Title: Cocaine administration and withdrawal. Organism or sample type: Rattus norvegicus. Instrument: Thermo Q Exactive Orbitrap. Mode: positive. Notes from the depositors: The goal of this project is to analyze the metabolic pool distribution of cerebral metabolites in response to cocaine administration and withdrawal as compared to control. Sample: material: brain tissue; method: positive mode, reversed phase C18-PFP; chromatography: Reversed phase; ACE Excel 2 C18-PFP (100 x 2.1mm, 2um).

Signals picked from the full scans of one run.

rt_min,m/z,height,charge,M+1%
3.84,211.1,5.8e4,-,-
3.84,870.1,4.6e4,-,-
3.84,470.0,4.1e4,-,-
3.84,880.3,4.0e4,-,-
3.84,865.1,3.5e4,-,-
3.84,233.1,3.5e4,-,-
3.85,96.0,1.4e5,-,-
3.85,458.9,8.1e4,-,-
3.85,864.6,4.8e4,-,-
3.85,952.7,1.5e5,-,-
3.85,714.8,1.4e5,-,-
3.85,317.2,4.6e4,-,-
3.85,628.5,4.5e4,-,-
3.85,351.0,4.4e4,-,-
3.85,868.3,3.8e4,1,84
3.85,774.5,3.4e4,-,-
3.86,455.4,1.2e5,1,32
3.86,659.9,4.3e4,-,-
3.86,963.7,3.5e4,-,-
3.86,316.2,3.4e4,-,-
3.87,206.1,9.8e4,-,-
3.87,189.1,7.1e4,-,-
3.87,333.3,6.3e4,-,-
3.87,952.3,5.0e4,-,-
3.87,806.5,4.4e4,-,-
3.88,725.2,1.1e5,-,-
3.88,716.7,7.2e4,-,-
3.88,374.3,4.7e4,-,-
3.88,740.8,4.2e4,-,-
3.88,496.1,4.0e4,-,-
3.88,800.5,3.9e4,-,-
3.88,157.2,3.8e4,-,-
3.88,947.4,3.7e4,-,-
3.88,928.8,5.6e4,-,-
3.88,482.3,4.7e4,-,-
3.88,966.5,4.3e4,-,-
3.89,334.2,1.5e5,-,-
3.89,352.2,1.5e5,1,18
3.89,850.3,1.4e5,1,44
3.89,303.2,1.3e5,1,33
3.89,324.3,9.9e4,-,-
3.89,480.9,9.3e4,-,-
3.89,490.1,9.1e4,-,-
3.89,626.0,8.4e4,-,-
3.89,627.1,7.9e4,-,-
3.89,402.1,6.3e4,-,-
3.89,472.3,5.7e4,1,31
3.89,325.3,5.0e4,-,-
3.89,725.7,4.9e4,-,-
3.89,931.2,4.9e4,1,68
3.89,656.1,4.8e4,1,64
3.89,401.2,4.6e4,-,-
3.89,404.1,4.5e4,-,-
3.89,134.2,4.5e4,-,-
3.89,391.0,4.5e4,-,-
3.89,888.9,3.9e4,-,-
3.89,650.4,3.9e4,-,-
3.89,403.1,3.3e4,-,-
3.90,318.2,1.4e5,-,-
3.90,850.6,9.3e4,-,-
3.90,849.8,9.0e4,-,-
3.90,628.2,7.6e4,1,54
3.90,981.4,5.2e4,-,-
3.90,724.9,5.0e4,-,-
3.90,925.7,4.6e4,-,-
3.90,410.2,4.2e4,-,-
3.90,980.6,4.2e4,-,-
3.90,412.2,4.0e4,-,-
3.90,965.7,3.8e4,-,-
3.90,267.1,3.5e4,-,-
3.90,922.7,3.5e4,1,58
3.90,601.1,3.4e4,-,-
3.90,526.5,3.4e4,-,-
3.91,335.2,4.9e4,-,-
3.92,173.1,1.4e5,-,-
3.92,222.0,9.0e4,-,-
3.92,408.0,3.6e4,1,37
3.92,190.1,7.0e4,-,-
3.92,455.4,7.0e4,-,-
3.92,504.3,5.3e4,-,-
3.92,972.3,4.9e4,-,-
3.92,838.9,4.5e4,-,-
3.92,221.3,4.2e4,-,-
3.92,970.3,3.9e4,-,-
3.93,832.7,1.2e5,-,-
3.93,848.4,1.0e5,1,48
3.93,502.9,8.7e4,-,-
3.93,846.0,8.6e4,1,82
3.93,843.8,6.7e4,-,-
3.93,841.9,4.6e4,-,-
3.93,898.3,4.4e4,-,-
3.94,819.4,5.0e4,-,-
3.94,976.4,4.4e4,-,-
3.94,818.5,3.7e4,-,-
3.94,861.2,3.7e4,-,-
3.94,672.7,3.7e4,-,-
3.94,972.9,9.8e4,-,-
3.94,147.1,8.2e4,-,-
3.94,833.4,5.7e4,-,-
3.94,811.0,5.5e4,-,-
3.94,977.5,5.1e4,-,-
3.94,985.5,4.4e4,-,-
3.94,224.2,4.1e4,-,-
3.94,284.1,3.5e4,-,-
3.94,791.7,3.5e4,-,-
3.95,798.0,6.5e4,1,21
3.95,963.9,6.2e4,1,55
3.95,967.1,6.0e4,1,34
3.95,164.1,5.8e4,-,-
3.95,274.1,5.5e4,-,-
3.95,973.5,5.3e4,-,-
3.95,838.1,5.0e4,-,-
3.95,974.9,4.6e4,-,-
3.95,795.2,4.3e4,-,-
3.95,954.5,4.0e4,1,91
3.95,811.4,3.8e4,-,-
3.95,996.5,3.7e4,-,-
3.95,852.3,3.5e4,-,-
3.96,294.2,1.2e5,-,-
3.96,997.3,1.0e5,-,-
3.96,901.4,6.8e4,-,-
3.96,159.2,6.3e4,-,-
3.96,975.8,6.1e4,-,-
3.96,895.1,5.3e4,-,-
3.96,750.0,5.2e4,-,-
3.96,129.2,5.1e4,-,-
3.96,798.5,5.1e4,-,-
3.96,854.8,4.9e4,-,-
3.96,878.5,4.9e4,-,-
3.96,797.6,4.7e4,-,-
3.96,814.3,4.7e4,-,-
3.96,971.7,4.6e4,-,-
3.96,789.6,4.6e4,-,-
3.96,211.3,4.2e4,-,-
3.96,695.0,3.8e4,-,-
3.96,970.5,3.8e4,-,-
3.96,907.6,3.6e4,-,-
3.96,95.3,3.5e4,-,-
3.96,917.5,3.4e4,-,-
3.96,154.3,3.4e4,-,-
3.96,930.7,3.3e4,-,-
3.96,899.7,3.3e4,-,-
3.96,212.0,1.2e5,-,-
3.96,293.0,9.4e4,-,-
3.96,887.5,8.9e4,-,-
3.96,997.8,6.9e4,1,43
3.96,823.4,5.4e4,-,-
3.96,892.9,4.9e4,-,-
3.96,795.5,4.8e4,-,-
3.96,896.4,4.7e4,-,-
3.96,968.0,4.5e4,-,-
3.96,862.5,4.1e4,-,-
3.96,937.5,3.9e4,-,-
3.96,191.2,3.8e4,-,-
3.96,744.2,3.7e4,-,-
3.96,825.5,3.6e4,-,-
3.96,839.8,3.6e4,-,-
3.96,786.0,3.5e4,-,-
3.96,276.1,3.3e4,-,-
3.97,835.6,7.9e4,-,-
3.97,525.0,7.8e4,-,-
3.97,904.5,7.5e4,-,-
3.97,844.6,5.9e4,-,-
3.97,942.5,5.7e4,-,-
3.97,535.9,3.9e4,-,-
3.97,881.7,3.6e4,-,-
3.97,821.0,3.3e4,-,-
3.97,807.8,3.3e4,1,62
3.98,902.6,1.1e5,1,29
3.98,905.2,7.8e4,-,-
3.98,886.8,6.5e4,-,-
3.98,891.2,6.2e4,1,65
3.98,986.7,5.3e4,-,-
3.98,824.0,4.9e4,1,53
3.98,900.3,4.8e4,-,-
3.98,853.3,4.6e4,-,-
3.98,900.8,4.6e4,-,-
3.98,317.2,4.5e4,-,-
3.98,909.9,4.3e4,-,-
3.98,855.4,4.1e4,1,87
3.98,916.0,3.9e4,1,85
3.98,821.4,3.8e4,-,-
3.98,318.2,3.3e4,-,-
3.98,882.2,6.6e4,-,-
3.99,836.5,1.2e5,1,27
3.99,203.1,9.7e4,-,-
3.99,842.8,7.0e4,-,-
3.99,305.2,5.3e4,-,-
3.99,859.0,4.8e4,-,-
3.99,879.5,4.4e4,-,-
3.99,225.1,4.4e4,-,-
3.99,853.8,4.0e4,-,-
3.99,219.3,4.0e4,-,-
3.99,938.0,3.9e4,-,-
3.99,988.3,3.7e4,-,-
3.99,787.5,3.6e4,1,55
4.00,927.5,3.7e4,-,-
4.00,998.5,3.3e4,1,67
4.01,146.3,6.6e4,-,-
4.01,548.5,4.3e4,-,-
4.01,546.8,7.3e4,1,38
4.01,242.1,4.0e4,-,-
4.01,557.8,3.7e4,-,-
4.01,352.3,3.4e4,1,36
4.01,538.2,3.4e4,-,-
4.01,820.1,3.3e4,-,-
4.02,862.0,3.3e4,-,-
4.03,374.4,3.9e4,1,36
4.03,781.0,3.5e4,-,-
4.03,875.5,3.3e4,-,-
4.04,769.1,8.0e4,-,-
4.04,786.2,6.8e4,-,-
4.04,962.3,4.5e4,1,78
4.04,428.4,4.4e4,1,40
4.04,993.1,3.9e4,-,-
4.04,570.5,3.8e4,-,-
4.05,774.3,1.2e5,1,67
4.05,776.5,8.5e4,1,31
4.05,568.9,7.7e4,-,-
4.05,789.8,7.5e4,1,80
4.05,391.1,6.7e4,-,-
4.05,773.6,6.6e4,-,-
4.05,967.4,5.5e4,-,-
4.05,580.1,4.7e4,-,-
4.05,246.2,4.6e4,-,-
4.05,794.1,4.4e4,-,-
4.05,803.1,3.4e4,-,-
4.05,897.3,3.4e4,-,-
4.05,936.6,7.6e4,-,-
4.05,972.6,6.4e4,-,-
4.05,776.2,4.4e4,1,60
4.05,970.6,4.4e4,-,-
4.05,969.9,4.3e4,1,71
4.05,962.7,3.9e4,1,89
4.05,981.3,3.7e4,1,73
4.05,980.1,3.7e4,-,-
4.05,786.9,3.4e4,-,-
4.06,966.6,4.7e4,-,-
4.06,788.7,4.0e4,-,-
4.06,959.3,3.5e4,-,-
4.07,957.3,1.5e5,-,-
4.07,952.4,7.4e4,-,-
4.07,959.8,7.1e4,-,-
4.07,973.0,4.8e4,-,-
4.07,974.8,4.6e4,-,-
4.07,972.0,4.2e4,-,-
4.07,954.4,4.0e4,-,-
4.07,334.2,3.8e4,-,-
4.07,795.8,3.7e4,-,-
4.08,917.0,1.2e5,-,-
4.08,405.7,1.0e5,-,-
4.08,949.4,5.5e4,1,35
4.08,863.2,4.7e4,-,-
4.08,968.8,4.4e4,-,-
4.08,965.8,3.8e4,-,-
4.08,590.8,3.7e4,-,-
4.08,851.8,5.7e4,-,-
4.08,877.2,3.9e4,-,-
4.09,916.0,4.3e4,-,-
4.09,125.2,3.3e4,-,-
4.10,807.4,5.9e4,1,59
4.10,907.2,5.8e4,-,-
4.10,816.6,4.1e4,1,64
4.10,854.6,3.7e4,-,-
4.10,975.2,1.1e5,-,-
4.10,908.2,8.0e4,-,-
4.10,915.0,4.1e4,-,-
4.11,420.3,9.5e4,-,-
4.11,612.9,4.4e4,-,-
4.11,300.3,3.8e4,-,-
4.11,851.4,3.7e4,-,-
4.11,422.1,3.5e4,-,-
4.12,129.2,6.9e4,-,-
4.12,955.8,4.1e4,-,-
4.12,161.1,9.9e4,-,-
4.12,170.2,5.4e4,-,-
4.12,853.8,4.3e4,-,-
4.12,818.7,3.9e4,-,-
4.12,860.0,3.9e4,-,-
4.12,864.9,3.6e4,-,-
4.12,302.2,3.3e4,-,-
4.13,211.3,8.1e4,-,-
4.13,194.3,7.1e4,-,-
4.13,326.0,5.7e4,-,-
4.13,156.0,4.6e4,-,-
4.13,857.4,4.3e4,-,-
4.13,208.2,4.2e4,-,-
4.13,987.2,3.8e4,-,-
4.13,854.2,3.7e4,-,-
4.13,206.4,3.7e4,-,-
4.13,868.6,3.4e4,-,-
4.14,846.0,1.5e5,-,-
4.14,926.8,8.5e4,1,60
4.14,848.1,8.1e4,-,-
4.14,848.9,7.6e4,1,65
4.14,818.3,7.2e4,-,-
4.14,429.5,4.4e4,-,-
4.14,634.9,4.2e4,1,54
4.14,360.3,3.7e4,-,-
4.14,820.7,3.3e4,-,-
4.14,956.2,1.4e5,1,29
4.14,915.5,1.3e5,1,73
4.14,435.1,1.1e5,1,25
4.14,643.6,1.1e5,1,26
4.14,910.3,8.7e4,1,54
4.14,921.7,8.4e4,1,70
4.14,894.8,6.7e4,-,-
4.14,930.7,6.5e4,1,53
4.14,873.1,6.4e4,-,-
4.14,839.9,6.2e4,-,-
4.14,858.2,6.1e4,-,-
4.14,852.7,5.4e4,-,-
4.14,912.7,4.9e4,-,-
4.14,862.0,4.3e4,-,-
4.14,747.6,3.7e4,-,-
4.14,228.1,3.7e4,-,-
4.14,925.8,3.6e4,-,-
4.14,845.0,3.5e4,-,-
4.14,418.0,3.4e4,-,-
4.14,826.4,3.3e4,-,-
4.15,975.4,1.4e5,1,96
4.15,914.0,1.4e5,-,-
4.15,879.7,1.3e5,-,-
4.15,981.1,1.3e5,1,70
4.15,874.3,1.3e5,1,47
4.15,977.6,6.0e4,-,-
4.15,956.7,5.3e4,-,-
4.15,814.3,4.6e4,-,-
4.15,891.2,4.4e4,1,72
4.15,911.9,4.2e4,-,-
4.15,831.8,3.4e4,1,75
4.16,989.6,1.5e5,1,29
4.16,812.9,1.5e5,-,-
4.16,926.3,9.4e4,-,-
4.16,914.4,8.6e4,-,-
4.16,881.4,7.8e4,-,-
4.16,994.6,6.8e4,1,96
4.16,997.4,6.6e4,-,-
4.16,856.6,6.6e4,-,-
4.16,899.5,6.5e4,-,-
4.16,983.3,6.3e4,-,-
4.16,882.1,6.3e4,-,-
4.16,996.4,5.7e4,-,-
4.16,794.6,4.4e4,-,-
4.16,850.9,4.3e4,-,-
4.16,845.6,4.3e4,-,-
4.16,796.9,4.1e4,-,-
4.16,835.5,4.0e4,-,-
4.16,831.3,3.8e4,-,-
4.16,444.9,3.7e4,-,-
4.16,745.7,3.5e4,-,-
4.16,855.6,3.4e4,-,-
4.16,833.6,3.3e4,-,-
4.16,896.4,3.3e4,-,-
4.17,665.6,1.2e5,-,-
4.17,893.8,6.8e4,-,-
4.17,974.8,5.6e4,-,-
4.17,843.7,4.7e4,-,-
4.17,829.6,4.6e4,1,83
4.17,900.1,4.2e4,-,-
4.17,976.8,3.7e4,-,-
4.17,903.1,3.4e4,-,-
4.17,443.7,3.3e4,-,-
4.18,449.5,6.0e4,-,-
4.18,735.7,4.3e4,-,-
4.18,729.9,6.7e4,1,28
4.18,346.3,5.0e4,-,-
4.19,947.0,4.6e4,-,-
4.19,844.8,3.6e4,-,-
4.20,687.6,1.4e5,1,24
4.20,453.4,5.6e4,1,15
4.20,816.6,5.5e4,-,-
4.20,466.2,5.3e4,-,-
4.20,458.6,4.9e4,-,-
4.20,900.9,4.3e4,-,-
4.20,788.3,4.2e4,-,-
4.20,957.7,3.9e4,-,-
4.20,214.1,3.9e4,-,-
4.20,795.5,3.8e4,-,-
4.20,459.6,3.6e4,-,-
4.20,948.4,3.5e4,1,89
4.20,942.5,8.4e4,-,-
4.20,885.0,5.4e4,-,-
4.20,952.4,5.0e4,-,-
4.21,823.6,7.3e4,-,-
4.21,821.5,6.5e4,-,-
4.21,827.5,6.2e4,-,-
4.21,877.7,6.0e4,1,63
4.21,995.6,5.4e4,-,-
4.21,876.5,4.7e4,-,-
4.21,842.8,4.6e4,-,-
4.21,890.7,3.3e4,-,-
4.21,285.4,3.3e4,-,-
4.22,827.1,9.6e4,1,61
4.22,813.4,9.3e4,1,83
4.22,824.3,9.0e4,1,40
4.22,927.9,7.8e4,-,-
4.22,784.5,7.2e4,1,46
4.22,847.6,6.6e4,-,-
4.22,887.6,5.8e4,1,81
